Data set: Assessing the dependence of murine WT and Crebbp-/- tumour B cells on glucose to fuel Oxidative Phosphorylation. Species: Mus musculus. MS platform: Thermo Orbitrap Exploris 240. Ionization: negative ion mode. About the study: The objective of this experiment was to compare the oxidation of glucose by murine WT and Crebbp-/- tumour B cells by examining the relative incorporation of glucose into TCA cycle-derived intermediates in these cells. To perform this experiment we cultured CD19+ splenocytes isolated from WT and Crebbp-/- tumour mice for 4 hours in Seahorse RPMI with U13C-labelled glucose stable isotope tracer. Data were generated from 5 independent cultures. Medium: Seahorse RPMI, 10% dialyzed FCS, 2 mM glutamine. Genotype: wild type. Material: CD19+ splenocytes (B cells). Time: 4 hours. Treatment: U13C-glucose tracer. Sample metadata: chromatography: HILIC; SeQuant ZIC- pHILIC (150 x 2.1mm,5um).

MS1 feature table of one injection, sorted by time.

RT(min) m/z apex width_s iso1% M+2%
0.08 106.041 1.8e5 6 - -
0.17 80.965 6.9e5 6 - -
0.32 106.041 1.4e5 6 - -
0.35 80.965 6.8e5 11 - -
0.38 165.058 1.1e5 10 - -
0.48 80.965 6.8e5 8 - -
0.48 106.041 1.1e5 14 - -
0.54 165.058 9.6e4 7 - -
0.58 80.965 7.1e5 7 - -
0.61 149.108 5.6e5 19 - -
0.61 165.058 9.2e4 4 - -
0.62 194.906 1.9e5 25 - -
0.64 116.929 2.1e5 27 - -
0.67 79.957 8.1e4 25 - -
0.69 80.965 7.0e5 5 - -
0.69 165.058 8.9e4 5 - -
0.78 165.058 9.4e4 8 - -
0.99 79.957 8.0e4 15 - -
1.03 149.108 5.8e5 17 - -
1.03 74.025 8.6e4 9 - -
1.06 80.965 6.8e5 6 - -
1.09 106.041 2.3e5 7 - -
1.15 98.395 1.1e5 3 - -
1.15 856.510 6.1e4 5 - -
1.17 795.519 3.8e5 15 50 -
1.17 793.503 3.5e5 15 48 -
1.17 819.519 3.3e5 15 52 -
1.17 817.503 2.8e5 12 55 -
1.17 821.535 2.5e5 13 56 -
1.17 845.534 1.4e5 6 55 -
1.17 797.536 1.3e5 7 - -
1.17 841.503 9.6e4 15 55 -
1.17 592.364 7.0e4 4 - -
1.17 865.503 5.7e4 6 - -
1.17 867.518 4.1e4 5 - -
1.19 838.563 6.4e5 7 48 12
1.19 769.503 3.8e5 15 46 -
1.19 745.503 2.1e5 13 - -
1.19 753.538 1.7e5 6 - -
1.19 750.527 1.0e5 4 - -
1.19 824.551 1.0e5 6 - -
1.19 664.065 7.7e4 9 - -
1.19 74.007 6.5e4 8 - -
1.19 844.522 5.7e4 6 - -
1.19 800.545 5.4e4 6 - -
1.19 90.171 4.8e4 6 - -
1.19 723.480 4.7e4 8 114 -
1.19 848.545 4.4e4 6 - -
1.19 803.071 3.5e4 4 - -
1.20 806.498 6.0e5 9 52 -
1.20 860.528 5.0e5 12 36 -
1.20 782.498 3.7e5 10 52 -
1.20 861.552 3.5e5 13 47 -
1.20 465.304 3.1e5 11 - -
1.20 808.514 2.7e5 13 52 -
1.20 98.395 2.7e5 6 - -
1.20 416.761 2.6e5 9 54 -
1.20 833.518 2.6e5 12 - -
1.20 784.514 2.3e5 11 41 -
1.20 869.554 2.2e5 7 60 -
1.20 832.513 2.0e5 6 - -
1.20 392.761 2.0e5 7 - -
1.20 891.571 1.7e5 6 - -
1.20 92.726 1.7e5 7 - -
1.20 732.482 1.2e5 7 - -
1.20 881.519 1.1e5 11 - -
1.20 90.059 1.0e5 7 - -
1.20 87.393 8.3e4 6 - -
1.20 92.838 8.2e4 7 - -
1.20 418.777 7.8e4 6 - -
1.20 98.171 3.9e4 5 - -
1.22 760.514 3.8e5 7 44 -
1.22 404.761 2.4e5 9 38 -
1.22 792.556 1.6e5 6 - -
1.23 587.385 4.0e5 12 67 -
1.23 758.498 3.4e5 12 44 -
1.23 752.555 1.0e5 6 - -
1.23 794.572 9.1e4 5 - -
1.23 871.534 6.3e4 6 - -
1.23 595.884 4.7e4 6 - -
1.25 473.283 3.3e5 12 - -
1.25 82.946 1.0e5 19 - -
1.25 712.293 9.0e4 5 - -
1.25 890.564 7.3e4 8 - -
1.25 417.769 7.1e4 6 - -
1.25 863.561 6.5e4 8 - -
1.25 405.769 4.7e4 6 - -
1.26 149.108 6.9e5 25 - -
1.26 714.508 5.5e5 20 43 -
1.26 788.523 3.8e5 16 - -
1.26 421.226 2.7e5 13 - -
1.26 681.297 2.6e5 11 - -
1.26 279.233 2.6e5 11 - -
1.26 307.159 1.5e5 8 - -
1.26 720.497 1.2e5 16 - -
1.26 435.958 1.1e5 4 - -
1.26 279.128 1.1e5 5 - -
1.26 723.498 5.9e4 6 - -
1.28 353.200 3.9e5 11 - -
1.28 397.226 1.9e5 9 - -
1.28 77.477 1.6e5 11 - -
1.28 381.232 1.3e5 9 - -
1.28 447.134 1.3e5 11 - -
1.28 383.298 9.1e4 5 - -
1.28 390.268 8.9e4 6 - -
1.28 688.492 8.3e4 9 - -
1.29 293.180 7.1e5 10 16 -
1.29 845.571 5.0e5 20 - -
1.29 311.099 4.6e5 9 - -
1.29 250.145 3.0e5 8 - -
1.29 269.212 2.4e5 19 - -
1.29 395.244 2.2e5 13 - -
1.29 326.234 1.9e5 11 - -
1.29 337.206 1.8e5 11 - -
1.29 474.286 1.6e5 12 - -
1.29 653.301 1.6e5 17 - -
1.29 892.571 1.6e5 19 - -
1.29 894.586 1.4e5 19 - -
1.29 286.273 1.3e5 7 - -
1.29 321.210 1.3e5 6 - -
1.29 85.172 1.2e5 18 - -
1.29 778.576 1.1e5 6 - -
1.29 843.518 1.1e5 15 - -
1.29 82.057 8.8e4 6 - -
1.31 773.534 6.9e5 17 71 -
1.31 742.540 6.3e5 20 - -
1.31 772.528 6.2e5 19 - -
1.31 866.555 5.2e5 18 51 -
1.31 854.592 4.8e5 20 - -
1.31 271.228 4.4e5 8 - -
1.31 321.174 3.9e5 11 - -
1.31 613.541 3.4e5 8 40 -
1.31 536.505 2.4e5 10 - -
1.31 418.317 2.3e5 17 - -
1.31 823.549 1.8e5 5 - -
1.31 878.592 1.7e5 6 - -
1.31 303.233 1.6e5 9 - -
1.31 655.148 1.4e5 10 - -
1.31 71.067 1.4e5 12 - -
1.31 441.253 9.2e4 8 - -
1.32 358.304 4.0e5 15 - -
1.32 258.243 2.0e5 14 - -
1.32 715.581 1.6e5 12 - -
1.32 736.492 1.6e5 8 - -
1.32 299.202 1.4e5 7 - -
1.32 225.186 1.1e5 8 - -
1.32 798.539 9.2e4 13 - -
1.34 741.606 5.6e5 13 - -
1.34 791.544 4.7e5 18 - -
1.34 139.007 3.8e5 7 - -
1.34 313.079 3.3e5 15 - -
1.34 339.327 2.9e5 7 - -
1.34 716.524 2.8e5 16 44 -
1.34 115.030 2.7e5 6 - -
1.34 789.527 2.4e5 16 - -
1.34 401.308 2.1e5 19 - -
1.34 373.045 1.8e5 9 - -
1.34 671.268 1.8e5 8 - -
1.34 248.080 1.6e5 7 - -
1.34 639.153 1.5e5 7 - -
1.34 136.991 1.5e5 28 - -
1.34 461.160 1.2e5 13 - -
1.34 93.618 1.1e5 7 - -
1.34 509.289 8.0e4 6 - -
1.35 199.170 7.1e5 9 18 -
1.35 297.244 7.0e5 11 19 -
1.35 793.542 5.4e5 15 - -
1.35 869.575 4.8e5 16 - -
1.35 417.322 4.7e5 14 42 -
1.35 699.298 3.7e5 14 - -
1.35 372.275 3.6e5 12 - -
1.35 315.254 2.9e5 8 - -
1.35 367.358 2.7e5 16 - -
1.35 400.307 2.7e5 13 - -
1.35 195.070 2.6e5 5 - -
1.35 70.816 2.4e5 17 - -
1.35 457.226 2.2e5 17 - -
1.35 384.312 2.2e5 14 - -
1.35 740.610 1.9e5 8 - -
1.35 852.576 1.8e5 18 - -
1.35 671.143 1.7e5 11 - -
1.35 824.584 1.7e5 17 - -
1.35 327.180 1.6e5 8 - -
1.35 373.296 1.6e5 17 - -
1.35 241.057 1.6e5 14 - -
1.35 356.281 1.5e5 13 - -
1.35 873.599 1.5e5 17 - -
1.35 401.088 1.4e5 7 - -
1.35 786.509 1.2e5 10 - -
1.35 181.054 1.1e5 7 - -
1.35 856.605 9.5e4 11 - -
1.35 485.329 9.2e4 7 - -
1.37 403.306 6.2e5 13 27 -
1.37 389.291 5.2e5 12 - -
1.37 348.284 5.0e5 10 - -
1.37 171.139 4.5e5 9 - -
1.37 299.259 3.5e5 12 - -
1.37 414.200 3.0e5 12 - -
1.37 390.286 2.7e5 11 - -
1.37 816.539 2.6e5 13 - -
1.37 585.510 2.3e5 11 - -
1.37 840.540 2.1e5 15 65 -
1.37 385.179 2.0e5 10 - -
1.37 804.576 1.9e5 17 - -
1.37 409.272 1.3e5 11 - -
1.37 206.163 1.3e5 19 - -
1.37 313.165 1.3e5 13 - -
1.37 224.028 1.0e5 18 - -
1.37 169.123 1.0e5 20 - -
1.37 80.280 9.9e4 11 - -
1.38 751.549 4.3e5 22 - -
1.38 847.591 3.8e5 20 - -
1.38 253.217 3.2e5 32 - -
1.38 283.244 2.5e5 7 - -
1.38 240.059 2.2e5 8 - -
1.38 226.931 2.0e5 11 - -
1.38 524.299 1.6e5 10 - -
1.38 751.627 1.5e5 13 - -
1.38 368.247 1.4e5 10 - -
1.38 433.155 1.4e5 11 - -
1.38 382.206 1.2e5 26 - -
1.38 830.592 1.2e5 10 - -
1.38 381.241 1.1e5 6 - -
1.38 167.066 7.7e4 77 - -
1.40 255.250 6.0e5 6 - -
1.40 714.578 5.9e5 14 - -
1.40 255.247 5.1e5 13 - -
1.40 401.291 4.1e5 15 - -
1.40 283.284 4.0e5 6 - -
1.40 283.281 3.5e5 14 - -
1.40 255.212 3.3e5 10 - -
1.40 743.543 3.0e5 17 - -
1.40 855.595 2.9e5 19 - -
1.40 599.320 2.6e5 8 - -
1.40 375.275 2.4e5 14 - -
1.40 77.285 2.4e5 7 - -
1.40 431.338 2.0e5 16 - -
1.40 698.513 1.9e5 17 - -
1.40 71.067 1.8e5 12 - -
1.40 165.058 1.8e5 36 - -
1.40 700.528 1.7e5 7 - -
1.40 483.222 1.5e5 11 - -
1.40 247.137 1.3e5 12 - -
1.40 449.173 1.3e5 6 - -
1.40 383.297 1.1e5 4 - -
1.40 97.030 1.0e5 7 - -
1.40 213.150 1.0e5 8 - -
1.40 761.545 9.6e4 8 - -
1.40 194.119 9.0e4 14 - -
1.40 721.501 8.5e4 14 - -
1.41 666.536 7.1e5 10 - -
1.41 223.028 5.6e5 17 - -
1.41 139.007 4.5e5 29 - -
1.41 806.592 4.4e5 18 - -
1.41 712.578 4.0e5 12 - -
1.41 371.280 3.4e5 9 - -
1.41 828.576 3.0e5 16 - -
1.41 684.547 2.9e5 10 - -
1.41 373.259 2.5e5 9 - -
1.41 297.280 2.5e5 18 - -
1.41 420.297 2.3e5 13 - -
1.41 421.309 2.1e5 11 - -
1.41 80.400 2.0e5 12 - -
1.41 145.051 2.0e5 14 - -
1.41 211.134 1.8e5 7 - -
1.41 233.155 1.7e5 13 - -
1.41 401.327 1.7e5 9 - -
1.41 199.134 1.5e5 18 - -
1.41 390.294 1.5e5 10 - -
1.41 719.533 1.4e5 16 - -
1.41 878.592 1.3e5 8 - -
1.41 203.087 1.2e5 9 - -
1.41 237.080 1.1e5 8 - -
1.41 362.267 1.1e5 8 - -
1.41 349.276 1.0e5 7 - -
1.41 524.279 9.2e4 10 - -
1.41 90.951 8.7e4 18 - -
1.43 794.555 6.1e5 19 48 -
1.43 749.533 4.0e5 16 - -
1.43 823.581 3.7e5 19 - -
1.43 386.182 2.6e5 19 - -
1.43 742.609 2.1e5 17 - -
1.43 373.277 1.9e5 16 - -
1.43 798.569 1.8e5 15 - -
1.43 552.273 1.7e5 11 - -
1.43 342.135 1.5e5 14 - -
1.43 779.491 1.5e5 11 - -
1.43 817.543 1.4e5 14 - -
1.43 129.092 1.3e5 17 - -
1.43 280.062 1.2e5 5 - -
1.45 763.561 7.1e5 14 41 -
1.45 482.254 3.4e5 11 - -
1.45 464.315 2.7e5 12 - -
1.45 724.520 2.4e5 19 - -
1.45 77.285 2.1e5 7 - -
1.45 848.595 1.7e5 15 - -
1.45 280.127 1.7e5 12 - -
1.45 307.166 1.6e5 20 - -
1.45 208.098 1.6e5 15 - -
1.45 429.195 1.5e5 16 - -
1.45 873.670 1.5e5 18 - -
1.45 528.273 1.3e5 9 - -
1.45 500.278 1.3e5 10 - -
1.45 256.248 1.3e5 9 - -
1.45 457.298 1.2e5 24 - -
1.45 283.237 9.7e4 10 - -
1.45 167.108 9.7e4 11 - -
1.45 74.171 9.5e4 12 - -
1.45 77.397 9.0e4 9 - -
1.45 736.492 8.9e4 6 - -
1.45 80.511 7.8e4 5 - -
1.46 452.278 5.0e5 9 - -
1.46 226.929 1.7e5 22 - -
1.46 872.596 1.6e5 20 - -
1.46 258.240 1.5e5 14 - -
1.46 871.654 1.3e5 20 - -
1.46 568.362 1.2e5 7 - -
1.46 196.025 8.8e4 6 - -
1.48 437.267 6.1e5 12 31 -
1.48 797.565 2.7e5 19 - -
1.48 91.040 2.4e5 41 - -
1.48 807.595 2.4e5 18 - -
1.48 149.010 1.8e5 7 - -
1.48 559.335 1.4e5 6 - -
1.48 522.356 1.2e5 7 - -
1.48 471.313 9.8e4 14 - -
1.48 179.989 8.9e4 6 - -
1.49 570.341 6.6e5 10 35 -
1.49 822.577 2.2e5 20 - -
1.49 143.108 2.2e5 8 - -
1.49 74.025 1.5e5 22 - -
1.49 325.156 1.2e5 12 - -
1.49 330.171 7.1e4 6 - -
1.51 242.176 6.0e5 5 - -
1.51 436.283 3.8e5 10 42 -
1.51 166.040 1.7e5 13 - -
1.51 293.176 1.4e5 6 - -
1.51 453.282 1.4e5 8 - -
1.51 463.283 1.3e5 8 - -
1.51 141.092 1.3e5 8 - -
1.52 460.328 2.8e5 8 - -
1.52 435.252 2.7e5 8 - -
1.52 185.118 1.8e5 10 - -
1.52 494.325 1.7e5 6 - -
1.52 540.331 1.5e5 6 - -
1.52 189.140 1.4e5 3 - -
1.52 181.087 8.4e4 11 - -
1.54 542.346 2.4e5 7 32 -
1.54 328.156 1.8e5 14 - -
1.54 102.038 1.4e5 20 - -
1.54 115.030 1.2e5 8 - -
1.54 239.112 7.5e4 7 - -
1.55 105.038 2.2e5 6 - -
1.55 542.310 1.6e5 6 - -
1.55 269.103 1.5e5 7 - -
1.55 210.992 1.3e5 26 - -
1.55 83.025 1.2e5 8 - -
1.55 661.387 1.1e5 6 - -
1.55 499.345 5.2e4 7 - -
1.57 226.108 3.9e5 5 - -
1.57 115.076 3.8e5 5 - -
1.57 101.061 3.3e5 6 - -
1.57 241.144 2.8e5 5 - -
1.57 157.087 2.3e5 4 - -
1.57 224.093 2.3e5 6 - -
1.57 213.077 1.9e5 5 - -
1.57 241.072 1.7e5 6 - -
1.57 227.129 1.4e5 15 - -
1.57 211.098 1.2e5 3 - -
1.57 143.071 1.2e5 18 - -
1.57 254.103 1.1e5 7 - -
1.57 229.108 1.1e5 11 - -
1.57 239.093 1.1e5 6 - -
1.57 215.129 9.1e4 7 - -
1.57 211.061 8.8e4 4 - -
1.57 198.077 8.5e4 10 - -
1.57 154.087 7.8e4 8 - -
1.57 270.098 6.6e4 5 - -
1.57 255.088 6.5e4 10 - -
1.57 117.056 4.8e4 8 - -
1.58 106.041 4.8e5 7 - -
1.58 183.089 3.6e5 4 21 -
1.58 296.114 3.5e5 5 - -
1.58 513.359 3.0e5 5 32 -
1.58 209.045 2.6e5 5 - -
1.58 199.098 2.6e5 6 - -
1.58 217.108 2.5e5 4 - -
1.58 243.087 2.4e5 13 - -
1.58 227.092 2.3e5 15 - -
1.58 183.074 2.3e5 3 - -
1.58 229.072 2.0e5 15 - -
1.58 187.097 1.7e5 5 - -
1.58 185.046 1.7e5 12 - -
1.58 170.082 1.6e5 7 - -
1.58 242.103 1.6e5 13 - -
1.58 183.067 1.5e5 5 - -
1.58 199.061 1.5e5 7 - -
1.58 183.117 1.5e5 4 - -
1.58 109.041 1.5e5 7 - -
1.58 183.095 1.5e5 4 - -
